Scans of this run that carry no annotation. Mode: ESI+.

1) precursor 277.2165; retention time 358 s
BEGIN PEAKS
55.0549 : 34
67.0549 : 75
69.0706 : 64
79.0548 : 64
81.0340 : 86
81.0704 : 90
91.0548 : 32
93.0703 : 100
95.0496 : 67
95.0859 : 46
105.0702 : 39
107.0859 : 68
109.1014 : 40
119.0856 : 34
133.1014 : 40
151.1119 : 44
165.1272 : 32
277.2163 : 47
END PEAKS

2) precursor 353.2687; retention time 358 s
BEGIN PEAKS
55.0186 : 38
55.0549 : 18
57.0342 : 16
57.0707 : 24
67.0549 : 44
69.0705 : 100
79.0548 : 25
81.0704 : 44
83.0495 : 13
83.0861 : 55
93.0704 : 43
95.0859 : 52
97.0652 : 15
107.0860 : 36
109.1016 : 36
121.1014 : 30
135.1170 : 40
153.1274 : 85
END PEAKS

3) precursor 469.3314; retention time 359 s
BEGIN PEAKS
81.0704 : 12
93.0703 : 12
95.0859 : 22
107.0859 : 21
109.1014 : 16
119.0858 : 39
121.1015 : 18
133.1013 : 18
159.1169 : 14
161.1324 : 15
163.1481 : 16
175.1481 : 90
187.1482 : 12
189.1637 : 100
195.1379 : 20
201.1635 : 14
203.1431 : 23
217.1591 : 21
END PEAKS

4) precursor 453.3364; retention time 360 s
BEGIN PEAKS
95.0858 : 41
107.0857 : 38
109.1014 : 31
119.0857 : 79
121.1014 : 40
133.1013 : 47
135.1165 : 27
145.1012 : 31
147.1168 : 33
161.1327 : 39
163.1481 : 32
175.1481 : 35
187.1479 : 90
189.1635 : 56
201.1636 : 100
203.1787 : 31
215.1796 : 40
407.3312 : 54
END PEAKS

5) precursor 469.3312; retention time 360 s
BEGIN PEAKS
93.0702 : 20
95.0859 : 32
107.0859 : 28
109.1014 : 31
119.0857 : 52
121.1014 : 21
133.1012 : 26
135.1169 : 17
161.1324 : 21
163.1481 : 23
175.1481 : 100
176.1514 : 21
187.1480 : 19
189.1637 : 91
190.1669 : 23
201.1638 : 17
203.1430 : 30
217.1586 : 23
END PEAKS

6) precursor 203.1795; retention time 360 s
BEGIN PEAKS
67.0549 : 10
69.0705 : 16
81.0704 : 30
84.9602 : 14
93.0703 : 14
95.0859 : 69
105.0702 : 37
107.0858 : 29
109.1014 : 76
119.0857 : 44
121.1013 : 22
123.1170 : 13
133.1012 : 44
135.1170 : 8
147.1168 : 82
161.1324 : 29
175.1480 : 8
203.1794 : 100
END PEAKS

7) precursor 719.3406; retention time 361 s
BEGIN PEAKS
50.0290 : 4
322.1450 : 18
323.1477 : 8
416.8652 : 6
417.0935 : 6
555.7240 : 5
564.1976 : 5
719.3414 : 100
END PEAKS

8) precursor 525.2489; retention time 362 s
BEGIN PEAKS
71.0862 : 8
311.0913 : 20
325.0716 : 5
363.1592 : 4
381.1699 : 6
391.1538 : 8
407.1459 : 5
409.1647 : 100
410.1678 : 15
433.1644 : 4
437.1594 : 14
481.2588 : 29
482.2608 : 6
489.2272 : 30
490.2310 : 6
507.2381 : 56
508.2414 : 12
END PEAKS

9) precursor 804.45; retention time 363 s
BEGIN PEAKS
481.3166 : 4
515.3015 : 3
526.3413 : 1
549.2841 : 4
626.3440 : 1
628.3830 : 10
629.3871 : 6
641.3437 : 1
662.3698 : 7
663.3737 : 5
669.3378 : 3
670.3440 : 1
775.4510 : 25
776.4550 : 24
777.4607 : 3
785.4375 : 1
804.4495 : 100
END PEAKS

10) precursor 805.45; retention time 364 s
BEGIN PEAKS
481.3160 : 3
482.3182 : 4
516.3048 : 3
550.2859 : 4
628.3897 : 4
629.3870 : 16
630.3913 : 3
642.3476 : 2
656.3953 : 2
662.3703 : 2
663.3712 : 11
664.3694 : 4
670.3341 : 5
671.3450 : 2
690.3823 : 3
776.4548 : 44
777.4564 : 21
805.4526 : 100
END PEAKS

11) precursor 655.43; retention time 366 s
BEGIN PEAKS
169.0324 : 15
172.9906 : 23
174.9903 : 23
176.9857 : 36
183.0477 : 22
185.0110 : 17
187.0063 : 28
189.0059 : 58
190.0092 : 16
191.0012 : 100
197.0632 : 22
201.0222 : 16
205.0168 : 24
213.0223 : 17
227.0375 : 17
231.0324 : 16
338.1708 : 18
339.1627 : 36
END PEAKS

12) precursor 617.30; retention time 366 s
BEGIN PEAKS
153.0212 : 17
167.0367 : 26
169.0161 : 15
170.9952 : 40
171.0316 : 21
174.9902 : 49
181.0524 : 32
185.0109 : 39
189.0058 : 100
195.0683 : 24
199.0267 : 25
203.0218 : 23
211.0264 : 21
215.0219 : 16
225.0420 : 17
239.0582 : 17
319.1935 : 15
337.1674 : 21
END PEAKS

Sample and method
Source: Euphorbiaceae
MS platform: Q-Exactive Plus
Preparation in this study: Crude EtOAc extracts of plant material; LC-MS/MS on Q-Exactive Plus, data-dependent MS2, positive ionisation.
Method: Q-Exactive Plus, ddMS2, positive mode
Material: plant crude extract
Extract: ethyl acetate
Setting: New Caledonia
Project: New Caledonian Euphorbiaceae part2
